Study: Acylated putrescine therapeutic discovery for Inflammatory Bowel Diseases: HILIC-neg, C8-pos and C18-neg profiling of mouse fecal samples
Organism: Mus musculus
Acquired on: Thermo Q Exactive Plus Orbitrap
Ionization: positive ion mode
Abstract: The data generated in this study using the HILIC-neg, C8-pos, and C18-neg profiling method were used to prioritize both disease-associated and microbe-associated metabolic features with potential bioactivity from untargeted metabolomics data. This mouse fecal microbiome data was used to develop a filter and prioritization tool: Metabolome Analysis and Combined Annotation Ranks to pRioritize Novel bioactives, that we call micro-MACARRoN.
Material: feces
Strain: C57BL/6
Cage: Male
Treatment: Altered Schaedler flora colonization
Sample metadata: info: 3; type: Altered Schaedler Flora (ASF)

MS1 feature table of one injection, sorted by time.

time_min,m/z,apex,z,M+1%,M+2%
0.70,402.235,3.5e5,-,-,-
0.70,520.270,3.5e5,-,-,-
0.70,334.186,3.5e5,-,-,-
0.70,400.255,3.5e5,-,-,-
0.70,270.134,3.4e5,-,-,-
0.70,242.187,3.4e5,-,-,-
0.70,371.194,3.4e5,-,-,-
0.70,425.192,3.3e5,-,-,-
0.70,305.161,3.2e5,-,-,-
0.70,569.295,3.2e5,-,-,-
0.70,366.179,3.1e5,-,-,-
0.70,245.186,3.1e5,-,-,-
0.70,328.187,3.1e5,-,-,-
0.70,390.203,3.1e5,-,-,-
0.70,334.161,3.1e5,-,-,-
0.70,301.127,3.0e5,-,-,-
0.70,362.171,3.0e5,-,-,-
0.70,488.308,3.0e5,-,-,-
0.70,281.092,3.0e5,-,-,-
0.70,366.203,3.0e5,-,-,-
0.70,395.229,2.9e5,-,-,-
0.70,332.181,2.9e5,-,-,-
0.70,277.155,2.8e5,-,-,-
0.70,384.194,2.8e5,-,-,-
0.70,481.195,2.8e5,-,-,-
0.70,300.192,2.7e5,-,-,-
0.70,349.176,2.7e5,-,-,-
0.70,246.134,2.7e5,-,-,-
0.70,509.275,2.7e5,-,-,-
0.70,546.295,2.6e5,-,-,-
0.70,336.145,2.6e5,-,-,-
0.70,282.134,2.6e5,-,-,-
0.70,593.255,2.6e5,-,-,-
0.70,277.118,2.5e5,-,-,-
0.70,437.171,2.5e5,-,-,-
0.70,251.176,2.4e5,-,-,-
0.70,264.217,2.4e5,-,-,-
0.70,260.150,2.3e5,-,-,-
0.70,380.181,2.3e5,-,-,-
0.70,370.178,2.3e5,-,-,-
